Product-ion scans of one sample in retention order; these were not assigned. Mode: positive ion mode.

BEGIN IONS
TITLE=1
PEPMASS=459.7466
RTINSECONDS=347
133.0850 11
188.0706 11
288.1749 9
344.7149 15
366.7113 10
379.2462 8
413.2408 15
413.7423 8
421.2555 12
437.7553 33
438.2561 16
457.2483 8
457.7712 9
459.7515 100
END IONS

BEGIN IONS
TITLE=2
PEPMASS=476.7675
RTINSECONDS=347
102.0661 6
133.0853 28
155.0977 4
159.0912 4
177.1120 9
188.0699 5
199.1254 5
221.1397 4
327.1895 5
383.7322 14
384.2329 6
392.2465 6
472.7587 8
476.7720 100
END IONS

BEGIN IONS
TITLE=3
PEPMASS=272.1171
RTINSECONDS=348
97.0630 55
105.0698 41
117.0686 87
118.0639 60
128.0686 100
142.0857 52
144.0437 44
153.0697 42
155.0622 57
156.0681 50
156.0839 42
170.0732 67
191.1192 48
246.1515 76
END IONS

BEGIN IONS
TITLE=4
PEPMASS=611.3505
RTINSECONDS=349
133.0854 100
177.1121 36
195.1229 8
221.1367 8
239.1495 11
291.1376 8
327.2043 8
331.1740 8
334.1799 16
415.2541 8
421.2591 7
428.2468 30
428.7493 11
611.3559 16
END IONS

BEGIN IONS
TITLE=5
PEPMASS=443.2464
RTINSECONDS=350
159.0917 4
188.0706 6
328.2164 21
328.7178 6
421.2560 100
421.7575 49
422.2589 12
443.2509 16
END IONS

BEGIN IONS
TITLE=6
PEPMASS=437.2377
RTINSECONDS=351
143.1176 6
159.0917 4
171.1128 5
188.0704 6
322.2074 19
322.7089 7
413.2767 11
413.7783 7
415.2470 100
415.7484 47
416.2487 16
416.7482 4
435.2945 5
437.2422 14
END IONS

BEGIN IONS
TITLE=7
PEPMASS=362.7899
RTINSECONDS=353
100.1109 100
101.1142 5
114.0906 7
128.1062 36
142.0861 5
156.1015 25
199.1807 12
213.1961 4
227.1771 9
241.1913 8
244.2128 6
354.2759 15
355.2796 4
362.7942 14
END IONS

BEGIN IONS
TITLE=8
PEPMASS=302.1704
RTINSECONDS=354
128.0699 44
173.0597 10
211.0751 9
213.0906 12
238.0862 100
239.0894 18
240.1010 16
241.0859 26
242.0824 20
243.0652 15
267.0651 9
284.0918 43
285.0781 8
285.0923 7
END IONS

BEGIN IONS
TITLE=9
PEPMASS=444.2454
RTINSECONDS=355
188.0703 9
305.2137 25
305.7152 8
329.2157 9
398.2535 89
398.7547 46
399.2559 13
421.2560 35
421.7579 19
422.2548 100
422.7566 45
423.2575 18
423.7591 6
444.2503 19
END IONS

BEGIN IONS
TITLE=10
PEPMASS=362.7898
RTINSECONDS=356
100.1110 100
101.1141 6
114.0906 4
128.1065 18
142.0862 3
156.1015 15
199.1801 7
227.1771 6
244.2130 4
342.1337 3
354.2753 8
357.2977 5
362.7937 7
END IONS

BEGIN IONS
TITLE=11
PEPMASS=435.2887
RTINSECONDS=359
143.1171 10
159.0920 9
171.1128 9
188.0713 8
210.1120 9
291.6835 8
321.2080 17
326.2415 8
412.2495 9
412.7547 9
413.2773 13
414.2484 100
414.7490 45
415.2484 26
END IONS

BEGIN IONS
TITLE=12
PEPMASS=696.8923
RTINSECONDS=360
113.0588 6
131.0693 7
133.0854 100
134.0884 6
155.0701 7
175.0966 7
177.1120 46
221.1382 9
239.1492 7
283.1755 8
287.1487 7
327.2018 8
331.1747 6
371.2277 7
END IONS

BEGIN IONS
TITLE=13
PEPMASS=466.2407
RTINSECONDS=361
133.0856 24
177.1123 8
188.0712 6
327.2085 17
327.7094 6
420.2484 100
420.7499 48
421.2509 11
433.7720 9
444.2499 35
444.7510 14
457.2399 9
457.7401 6
466.2443 16
END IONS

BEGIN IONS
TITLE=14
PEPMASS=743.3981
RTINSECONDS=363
131.0692 4
133.0853 38
134.0889 3
177.1122 15
221.1381 3
283.1751 3
287.1490 3
481.2627 3
525.2880 3
732.4124 4
732.9136 3
740.9230 5
741.4249 4
743.4023 100
END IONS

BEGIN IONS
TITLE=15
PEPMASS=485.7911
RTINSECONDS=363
133.0854 26
177.1125 10
357.2031 4
379.2447 6
384.2370 5
392.7551 8
393.2565 4
421.2467 14
421.7485 6
452.7790 5
461.7853 8
481.2609 4
483.1978 4
485.7959 100
END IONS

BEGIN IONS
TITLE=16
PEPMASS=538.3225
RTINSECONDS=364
102.0662 11
124.0796 8
133.0851 100
134.0876 8
138.0556 8
155.0978 10
177.1128 40
199.1253 11
221.1381 15
255.1130 26
392.2534 16
392.7559 10
397.2437 12
536.2694 9
END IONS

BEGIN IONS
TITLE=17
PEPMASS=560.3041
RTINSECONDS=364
102.0662 25
117.0897 6
124.0798 28
133.0852 100
134.0885 8
146.0928 11
155.0980 32
170.0811 8
177.1120 54
199.1254 20
221.1383 23
243.1510 9
265.1650 10
560.3082 16
END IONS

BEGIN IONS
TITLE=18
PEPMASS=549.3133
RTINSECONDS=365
133.0849 43
144.0767 14
177.1117 12
188.1030 10
232.1319 8
421.2591 32
421.7582 16
426.2501 9
437.2367 9
443.2508 19
443.7521 9
545.6218 12
547.2930 100
547.6263 63
END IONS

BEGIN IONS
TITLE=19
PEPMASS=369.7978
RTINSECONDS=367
100.1109 100
101.1140 6
128.1062 19
144.0439 7
156.1013 11
213.1948 6
241.1909 8
368.2910 7
369.8024 10
END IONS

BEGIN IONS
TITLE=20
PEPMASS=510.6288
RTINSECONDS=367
113.0586 7
131.0695 7
133.0852 100
175.0958 6
177.1123 38
195.1227 6
221.1381 10
239.1490 9
283.1748 7
327.2007 7
371.2274 5
401.2317 8
404.2532 8
434.1021 10
END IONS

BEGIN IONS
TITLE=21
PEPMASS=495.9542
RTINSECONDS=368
133.0853 43
177.1119 17
185.1284 21
256.2018 6
284.1973 10
383.2648 8
388.2554 11
487.3252 6
491.8372 63
492.3383 100
492.8393 31
493.2514 10
493.3410 11
493.7525 6
END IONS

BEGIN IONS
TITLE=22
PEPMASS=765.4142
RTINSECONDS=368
131.0700 7
133.0850 100
134.0883 8
175.0960 7
177.1121 42
221.1381 8
239.1491 5
283.1741 5
327.2018 8
331.1747 6
371.2275 6
375.2018 6
404.2530 10
765.4156 71
END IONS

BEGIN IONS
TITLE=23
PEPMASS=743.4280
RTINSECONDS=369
131.0707 9
133.0853 100
177.1125 38
221.1387 10
287.1526 8
335.7460 24
336.2479 9
401.2306 39
401.7314 20
404.2530 37
404.7509 17
419.2358 9
439.2074 18
456.7668 12
END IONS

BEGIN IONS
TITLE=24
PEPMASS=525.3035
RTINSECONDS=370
113.0586 7
133.0852 100
134.0888 7
155.0991 7
177.1122 40
195.1216 7
221.1389 10
239.1484 8
283.1747 8
327.2018 6
371.2273 7
408.2129 7
523.2747 8
525.3090 16
END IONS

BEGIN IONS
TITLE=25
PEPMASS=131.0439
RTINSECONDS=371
95.0481 11
102.0457 11
103.0530 100
104.0562 11
105.0437 25
END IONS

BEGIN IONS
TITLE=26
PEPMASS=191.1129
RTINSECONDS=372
106.0638 4
107.0594 7
108.0798 6
118.0641 7
135.0911 13
163.0865 100
164.0898 10
END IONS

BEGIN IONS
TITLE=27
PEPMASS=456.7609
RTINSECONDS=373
128.0700 18
188.0705 5
205.0977 4
238.1411 40
239.1450 6
258.0257 5
270.1130 16
270.2061 32
307.1844 4
312.2063 4
363.7254 13
368.7455 7
454.7762 10
456.7656 100
END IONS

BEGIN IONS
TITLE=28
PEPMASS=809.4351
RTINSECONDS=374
131.0692 8
133.0850 92
134.0890 8
175.0970 6
177.1123 40
221.1380 8
243.1238 6
283.1761 7
287.1473 6
371.2272 7
415.2523 5
426.2471 6
806.9619 7
809.4412 100
END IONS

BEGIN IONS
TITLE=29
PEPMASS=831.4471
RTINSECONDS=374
95.0484 3
131.0697 3
133.0855 41
134.0893 3
175.0974 3
177.1118 15
188.0921 3
221.1380 5
426.2460 5
525.2870 3
820.4620 3
828.9747 5
829.4749 4
831.4529 100
END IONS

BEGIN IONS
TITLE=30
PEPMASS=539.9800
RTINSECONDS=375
133.0853 100
177.1119 37
221.1381 12
239.1488 9
270.2071 32
283.1750 8
286.1416 10
292.1893 9
371.2252 8
404.2528 16
404.7568 10
426.2493 13
426.7495 7
539.9865 8
END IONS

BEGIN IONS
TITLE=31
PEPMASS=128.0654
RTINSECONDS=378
95.0474 17
102.0460 6
103.0533 100
104.0568 7
105.0446 14
128.0627 3
END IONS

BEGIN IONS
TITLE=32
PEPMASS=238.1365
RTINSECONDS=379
95.0835 78
97.1012 48
98.9829 100
103.0530 55
111.0145 48
117.0694 52
128.0637 43
163.1231 45
165.0688 53
171.9889 56
187.9838 68
196.0744 47
235.2137 74
238.1386 74
END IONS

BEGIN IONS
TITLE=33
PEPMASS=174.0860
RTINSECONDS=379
101.0025 7
103.0530 13
106.0641 36
114.0542 10
115.0532 22
117.0674 9
127.0529 14
128.0611 100
129.0684 29
130.0712 8
131.0851 8
132.0432 9
155.0592 18
157.0642 9
END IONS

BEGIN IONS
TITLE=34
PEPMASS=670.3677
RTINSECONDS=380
102.0667 15
117.0906 7
124.0797 15
131.0693 12
133.0854 100
146.0925 8
155.0987 22
168.1076 9
177.1124 62
199.1254 19
221.1381 15
243.1502 10
265.1646 16
670.3736 30
END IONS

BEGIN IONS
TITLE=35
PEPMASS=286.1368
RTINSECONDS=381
103.0543 22
114.0917 24
115.0539 25
116.0827 22
129.0697 30
130.0645 25
131.0484 100
157.0650 76
158.9891 21
177.0001 21
201.0535 23
211.1437 28
238.0882 56
242.1120 22
END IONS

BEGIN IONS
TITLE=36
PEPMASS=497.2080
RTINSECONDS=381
132.1014 65
133.0845 54
159.0451 57
159.0931 68
188.0707 52
205.0955 92
215.1070 82
232.1317 74
250.1436 97
286.2089 49
379.2414 100
379.7519 47
493.7710 43
494.2790 38
END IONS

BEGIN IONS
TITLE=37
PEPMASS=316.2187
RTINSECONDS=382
112.0752 6
114.0544 6
127.1112 6
130.0969 5
172.0717 15
172.1078 18
174.0872 100
175.0897 8
210.1852 6
211.1687 5
221.1540 5
270.2176 15
298.2124 11
316.2229 22
END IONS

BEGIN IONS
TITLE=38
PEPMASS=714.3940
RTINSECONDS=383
102.0669 2
133.0853 22
144.0768 7
166.0904 9
177.1123 9
188.1029 6
210.1157 4
221.1385 4
232.1292 3
254.1422 2
303.1905 2
711.9199 6
712.4256 6
714.4006 100
END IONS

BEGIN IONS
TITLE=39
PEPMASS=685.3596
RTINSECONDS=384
113.0696 19
133.0854 17
166.0901 17
253.1643 44
279.1815 37
280.1782 13
307.1769 13
325.1729 22
427.3018 13
613.3820 94
614.3871 31
641.3777 32
642.3799 20
685.3650 100
END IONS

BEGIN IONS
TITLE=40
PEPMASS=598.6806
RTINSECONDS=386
133.0852 100
155.0993 17
168.1061 12
177.1121 49
221.1393 16
283.1777 13
287.1459 12
298.0721 17
303.1912 54
309.1955 11
325.1720 30
348.2184 13
445.7744 13
496.6051 16
END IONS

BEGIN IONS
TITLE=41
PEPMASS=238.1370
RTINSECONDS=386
96.0792 46
105.0309 29
108.0800 36
124.0761 28
129.0662 31
131.0498 31
132.0820 37
135.0918 27
149.1073 100
167.0847 36
183.1073 36
192.1762 27
196.0781 28
235.2153 77
END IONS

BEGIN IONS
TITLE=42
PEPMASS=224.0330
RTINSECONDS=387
120.0438 100
121.0473 9
130.0408 8
131.0476 9
134.0177 43
136.0743 11
150.0367 12
154.0871 9
178.0318 71
182.0807 12
202.0318 47
204.0291 8
220.0446 21
224.0363 11
END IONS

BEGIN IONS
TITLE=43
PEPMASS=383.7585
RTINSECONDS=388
114.0909 17
138.0908 16
142.0860 17
156.1012 13
184.0968 26
196.1329 13
230.1974 77
237.1597 17
265.1545 24
311.1601 12
339.7551 15
343.2814 100
344.2840 17
383.7626 15
END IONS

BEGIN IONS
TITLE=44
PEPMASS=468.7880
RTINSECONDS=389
159.0915 2
188.0708 3
205.0966 2
310.2061 3
310.7065 1
319.2110 6
319.7125 3
323.2262 1
375.7533 13
376.2547 6
376.7549 1
418.2519 1
447.7831 1
468.7927 100
END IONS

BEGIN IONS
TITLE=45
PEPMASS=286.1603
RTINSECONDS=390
100.0380 100
112.0749 14
120.0798 35
124.0762 8
127.1114 11
130.0633 7
143.0601 14
148.0421 32
156.0477 13
196.1681 11
238.0878 41
239.0891 8
269.0681 16
284.0908 27
END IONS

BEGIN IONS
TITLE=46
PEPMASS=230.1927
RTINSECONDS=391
95.0844 100
109.0758 12
109.0996 57
114.9689 12
128.0616 15
136.0753 46
138.0912 26
151.1465 18
154.0854 54
154.1223 20
181.0777 17
182.0801 40
184.1129 13
209.0689 17
END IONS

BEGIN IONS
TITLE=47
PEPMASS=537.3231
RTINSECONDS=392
102.0665 18
122.0639 9
124.0801 11
133.0854 100
144.0764 80
166.0902 55
177.1118 42
188.1033 31
210.1163 11
221.1387 12
232.1297 18
254.1428 10
255.1386 17
413.2754 9
END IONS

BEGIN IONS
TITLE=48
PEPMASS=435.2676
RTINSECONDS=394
146.1179 5
156.1367 10
188.0692 4
216.1589 19
283.1482 5
320.2367 16
320.7396 8
413.2762 100
413.7772 47
414.2827 12
415.2475 21
415.7506 9
416.2476 6
433.2766 5
END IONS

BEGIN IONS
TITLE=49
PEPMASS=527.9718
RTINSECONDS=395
102.0669 26
124.0798 37
133.0853 100
144.0764 23
146.0937 20
155.0980 28
166.0904 33
177.1124 59
188.1026 15
199.1254 23
210.1172 17
221.1383 31
232.1286 21
282.1112 28
END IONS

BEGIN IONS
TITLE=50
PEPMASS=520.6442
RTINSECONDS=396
102.0671 34
124.0799 47
133.0853 100
146.0926 33
155.0980 51
168.1074 14
177.1126 45
199.1257 29
221.1386 31
228.1011 18
243.1504 19
517.2173 69
518.0942 19
518.2188 32
END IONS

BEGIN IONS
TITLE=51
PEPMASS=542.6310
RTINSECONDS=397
102.0662 9
124.0799 8
133.0853 22
144.0766 6
146.0928 6
155.0986 6
166.0905 11
177.1122 15
188.1036 10
199.1250 6
232.1294 6
282.1089 15
283.1337 100
284.1373 13
END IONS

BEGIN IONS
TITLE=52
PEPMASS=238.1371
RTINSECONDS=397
95.0853 81
97.0631 44
103.0544 58
105.0317 83
115.0535 54
119.0492 100
128.0499 41
135.0939 75
139.0676 47
141.0697 84
144.0336 42
166.0757 46
168.0804 44
238.1390 53
END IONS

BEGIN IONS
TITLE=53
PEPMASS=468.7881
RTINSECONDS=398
159.0915 2
188.0707 3
215.1066 3
250.1436 4
310.2059 2
319.2104 6
319.7122 2
375.7529 13
376.2543 6
390.1552 2
449.1915 26
450.1953 6
467.2016 2
468.7925 100
END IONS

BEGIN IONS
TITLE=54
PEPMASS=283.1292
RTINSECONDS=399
105.0323 15
123.0673 33
162.0919 19
168.0650 71
182.0269 17
191.0852 67
192.0937 83
193.0964 17
202.0770 26
203.0838 18
205.1015 15
220.0883 100
235.1117 17
269.0678 43
END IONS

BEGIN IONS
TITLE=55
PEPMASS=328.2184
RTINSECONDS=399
98.0702 100
99.0731 4
142.0968 22
144.0438 4
184.1083 5
186.0872 89
186.1231 5
187.0899 8
188.1034 9
282.2177 7
310.2119 8
328.2230 19
END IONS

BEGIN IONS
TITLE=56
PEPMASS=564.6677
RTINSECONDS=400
102.0664 24
124.0799 34
131.0698 5
133.0854 100
146.0935 24
155.0985 36
168.1068 10
177.1121 55
188.1023 5
190.1205 5
199.1256 29
221.1382 30
243.1511 21
265.1649 13
END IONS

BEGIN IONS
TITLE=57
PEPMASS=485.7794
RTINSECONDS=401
130.0849 13
133.0847 7
144.0753 8
238.1411 17
270.1137 45
272.2215 14
273.1884 42
347.2252 11
379.2466 8
392.7456 11
394.7587 8
427.1909 12
445.2020 8
485.7827 100
END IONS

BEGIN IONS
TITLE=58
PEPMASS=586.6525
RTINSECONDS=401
102.0662 26
124.0801 34
133.0853 100
144.0764 44
146.0931 23
155.0981 26
166.0900 48
177.1121 71
188.1030 41
199.1244 24
210.1164 25
221.1382 33
232.1292 24
586.6591 57
END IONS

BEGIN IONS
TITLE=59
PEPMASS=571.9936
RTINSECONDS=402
102.0666 19
124.0801 30
133.0853 100
144.0758 38
146.0929 31
155.0979 39
166.0898 47
177.1126 77
188.1022 38
210.1164 22
221.1384 37
243.1526 22
266.0854 29
272.2214 21
END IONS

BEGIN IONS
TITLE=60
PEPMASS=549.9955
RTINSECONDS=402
124.0800 30
133.0848 97
155.0987 47
177.1107 53
221.1377 48
270.1129 51
272.2229 64
287.1252 39
474.1957 35
506.2119 36
523.1940 54
546.1765 100
547.1483 34
547.1829 35
END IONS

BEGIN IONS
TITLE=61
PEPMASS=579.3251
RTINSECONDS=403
102.0665 29
124.0801 34
133.0853 100
146.0932 23
155.0988 44
168.1070 14
170.0814 63
177.1122 64
188.0918 100
199.1254 31
221.1383 35
243.1514 22
265.1640 18
393.1815 17
END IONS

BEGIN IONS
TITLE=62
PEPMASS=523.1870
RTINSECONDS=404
140.0334 14
159.0441 28
215.1066 69
228.0503 66
232.1332 65
233.1174 24
250.1439 62
390.1550 18
459.1761 52
460.1792 12
477.1864 53
478.1905 12
505.1819 15
523.1917 100
END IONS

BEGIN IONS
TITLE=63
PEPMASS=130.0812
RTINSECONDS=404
103.0524 100
105.0436 22
114.9716 13
124.9636 8
127.0509 22
128.0613 48
END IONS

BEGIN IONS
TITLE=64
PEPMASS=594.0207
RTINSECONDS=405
102.0665 35
124.0799 38
133.0857 100
146.0937 24
155.0985 49
168.1067 11
177.1121 69
199.1258 27
221.1382 39
243.1514 22
265.1639 15
287.1244 9
326.1574 65
327.1610 11
END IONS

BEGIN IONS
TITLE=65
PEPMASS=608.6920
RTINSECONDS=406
102.0664 27
124.0798 43
133.0853 100
146.0933 26
155.0988 45
168.1070 11
177.1121 77
199.1250 42
221.1383 38
243.1513 27
265.1655 21
304.1754 42
305.1791 8
326.1577 10
END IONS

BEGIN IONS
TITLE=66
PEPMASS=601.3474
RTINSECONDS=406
102.0660 16
124.0803 16
133.0849 51
146.0929 14
155.0993 16
166.0908 15
177.1121 42
188.1027 17
210.1171 16
221.1388 15
326.1586 37
477.8171 100
478.3194 45
478.8220 18
END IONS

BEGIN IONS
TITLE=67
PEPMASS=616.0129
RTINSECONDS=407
102.0660 26
124.0801 34
133.0853 100
144.0765 30
146.0927 21
155.0990 27
166.0897 33
177.1122 60
188.1029 25
199.1249 24
210.1164 21
221.1387 30
232.1290 22
616.0130 28
END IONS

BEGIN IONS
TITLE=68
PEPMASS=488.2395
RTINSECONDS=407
102.0663 54
120.0801 18
124.0804 25
133.0852 89
144.0766 34
166.0898 29
177.1123 26
188.0701 21
273.1893 18
336.2039 17
392.7446 37
393.2464 19
485.7847 100
486.2859 47
END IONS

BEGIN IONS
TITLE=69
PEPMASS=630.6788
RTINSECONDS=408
102.0665 21
124.0803 20
133.0851 100
144.0766 30
146.0934 21
166.0903 38
177.1122 60
188.1027 35
210.1165 23
221.1381 29
232.1291 18
254.1432 18
326.1577 28
630.6880 27
END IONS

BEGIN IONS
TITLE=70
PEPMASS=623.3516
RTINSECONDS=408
102.0663 26
124.0801 34
133.0852 100
144.0759 9
146.0938 19
155.0984 36
168.1073 14
177.1123 75
199.1256 39
221.1382 51
243.1516 27
265.1643 18
287.1779 8
309.1906 11
END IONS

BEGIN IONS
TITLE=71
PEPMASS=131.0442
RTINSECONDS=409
95.0464 5
102.0451 12
103.0535 100
104.0569 16
105.0422 15
108.0444 4
108.9881 4
109.0539 3
112.9547 4
117.0380 7
118.0666 6
129.0429 5
129.0677 8
END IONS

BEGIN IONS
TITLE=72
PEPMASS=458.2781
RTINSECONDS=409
117.0693 3
133.0854 1
159.0923 3
176.1080 2
188.0712 4
205.0969 1
299.6945 4
300.1952 1
308.7001 7
309.2015 2
329.1962 2
365.2427 15
365.7442 7
458.2820 100
END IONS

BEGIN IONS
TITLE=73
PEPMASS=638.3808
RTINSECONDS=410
102.0663 26
117.0903 7
124.0800 30
133.0852 100
146.0932 27
155.0983 33
168.1074 14
177.1122 64
190.1197 8
199.1254 33
221.1379 44
243.1510 22
265.1667 14
392.2543 9
END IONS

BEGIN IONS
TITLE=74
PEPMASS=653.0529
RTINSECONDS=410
102.0663 26
117.0898 10
124.0802 31
133.0853 100
144.0766 8
146.0933 17
155.0984 39
166.0902 8
168.1073 11
177.1123 72
199.1252 30
221.1382 36
243.1512 23
265.1647 16
END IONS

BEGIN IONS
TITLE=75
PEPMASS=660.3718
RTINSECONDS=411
124.0798 33
133.0854 100
144.0768 35
146.0932 22
155.0984 30
166.0901 39
177.1120 50
188.1029 33
210.1157 30
221.1383 28
232.1291 20
243.1504 21
254.1420 21
660.3708 54
END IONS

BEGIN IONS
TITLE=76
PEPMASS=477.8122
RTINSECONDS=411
102.0668 9
124.0796 8
133.0855 25
146.0928 6
155.0995 10
177.1130 11
215.1067 8
250.1436 9
384.7769 9
385.2781 6
390.1540 8
463.2063 31
464.2096 6
477.8166 100
END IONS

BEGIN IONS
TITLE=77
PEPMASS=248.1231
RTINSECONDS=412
103.0530 26
115.0532 4
117.0694 15
120.0798 100
121.0831 10
128.0611 5
131.0487 23
132.0519 4
134.0453 17
141.0693 12
155.0849 4
165.0217 4
180.1014 5
182.0490 32
END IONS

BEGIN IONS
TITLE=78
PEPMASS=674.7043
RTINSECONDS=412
124.0803 35
133.0853 100
144.0760 28
166.0905 33
177.1125 54
188.1032 42
199.1251 20
210.1172 27
221.1384 24
232.1292 18
243.1508 22
254.1426 19
265.1646 21
674.7124 59
END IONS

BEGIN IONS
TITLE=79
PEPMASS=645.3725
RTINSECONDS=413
102.0664 39
124.0790 34
133.0853 100
146.0930 38
155.0987 35
166.0908 24
168.1057 16
177.1123 65
188.1024 18
190.1201 16
199.1236 30
221.1373 29
392.2545 20
393.2581 17
END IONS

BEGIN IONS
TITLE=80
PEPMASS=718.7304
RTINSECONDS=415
102.0662 11
124.0799 19
133.0854 79
144.0766 34
146.0925 10
166.0902 39
177.1120 41
188.1034 26
210.1160 27
221.1382 14
232.1301 19
254.1426 15
717.0839 18
718.7363 100
END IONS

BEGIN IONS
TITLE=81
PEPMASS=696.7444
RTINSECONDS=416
102.0662 25
117.0899 8
124.0799 28
131.0700 9
133.0851 100
146.0939 20
155.0988 38
168.1080 10
177.1123 70
188.1036 10
199.1254 29
221.1379 38
243.1519 22
265.1651 15
END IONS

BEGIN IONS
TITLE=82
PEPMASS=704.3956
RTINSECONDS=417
124.0807 17
133.0853 100
144.0768 16
146.0925 15
155.0989 28
166.0897 30
177.1125 55
188.1033 14
199.1240 21
221.1382 33
232.1282 19
243.1522 15
254.1433 18
704.3973 41
END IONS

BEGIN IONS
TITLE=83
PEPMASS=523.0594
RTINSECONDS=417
102.0665 38
124.0798 52
133.0854 100
146.0934 32
155.0987 41
168.1061 12
177.1126 56
190.1180 7
199.1247 25
221.1382 31
243.1509 11
250.1431 7
265.1642 13
309.1888 6
END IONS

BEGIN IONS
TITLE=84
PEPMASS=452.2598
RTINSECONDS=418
102.0665 38
124.0792 42
133.0856 62
144.0752 22
146.0936 12
155.0984 13
166.0906 13
177.1129 23
226.1449 24
244.1538 100
337.2285 23
430.2683 68
430.7686 23
431.2725 14
END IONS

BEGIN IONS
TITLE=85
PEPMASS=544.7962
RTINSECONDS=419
102.0662 42
124.0798 51
133.0852 100
134.0884 6
146.0931 30
155.0985 40
168.1067 14
177.1121 69
190.1194 9
199.1250 31
221.1382 32
243.1513 15
265.1645 13
309.1907 5
END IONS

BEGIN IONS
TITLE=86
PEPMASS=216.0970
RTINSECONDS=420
115.0533 92
116.0596 14
128.0614 100
129.0682 38
140.0484 9
142.0646 42
143.0850 77
144.0872 9
152.0613 9
153.0690 15
155.0609 17
168.0807 10
169.0873 8
170.0964 48
END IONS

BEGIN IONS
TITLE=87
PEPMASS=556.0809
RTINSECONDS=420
102.0664 38
124.0799 46
133.0854 100
144.0766 7
146.0932 32
155.0986 41
168.1072 16
177.1122 66
190.1205 6
199.1253 28
221.1383 31
243.1517 15
265.1647 16
309.1914 6
END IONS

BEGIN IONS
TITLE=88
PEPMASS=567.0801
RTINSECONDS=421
102.0664 42
124.0800 46
133.0853 100
144.0763 8
146.0931 34
155.0986 40
166.0901 10
168.1067 15
177.1121 68
188.1024 8
199.1253 30
221.1382 35
243.1512 16
265.1646 15
END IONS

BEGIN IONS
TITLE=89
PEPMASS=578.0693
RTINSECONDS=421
102.0664 43
124.0799 51
133.0852 100
144.0761 14
146.0930 34
155.0983 35
166.0898 13
168.1068 15
177.1121 64
199.1251 25
221.1384 30
243.1508 16
265.1649 14
578.0725 12
END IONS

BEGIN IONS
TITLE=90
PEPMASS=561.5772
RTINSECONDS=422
102.0660 30
124.0798 52
133.0852 100
144.0768 13
146.0933 28
155.0983 35
166.0897 15
168.1073 18
177.1118 62
188.1032 18
199.1253 21
210.1168 12
221.1380 28
254.1424 9
END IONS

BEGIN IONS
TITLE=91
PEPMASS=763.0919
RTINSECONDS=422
124.0793 26
133.0858 100
144.0771 22
146.0930 16
155.0992 16
166.0901 31
177.1119 67
188.1030 33
210.1170 30
221.1378 30
232.1293 26
243.1529 16
503.1993 27
763.0977 51
END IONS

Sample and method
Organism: Photorhabdus or Xenorhabdus
Instrument: impact
Preparation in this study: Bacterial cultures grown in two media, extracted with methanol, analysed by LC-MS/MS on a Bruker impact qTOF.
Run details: material: bacterial culture extract; method: Bruker impact qTOF LC-MS/MS; extract: methanol
Project: PhotoXeno Thai screen
MassIVE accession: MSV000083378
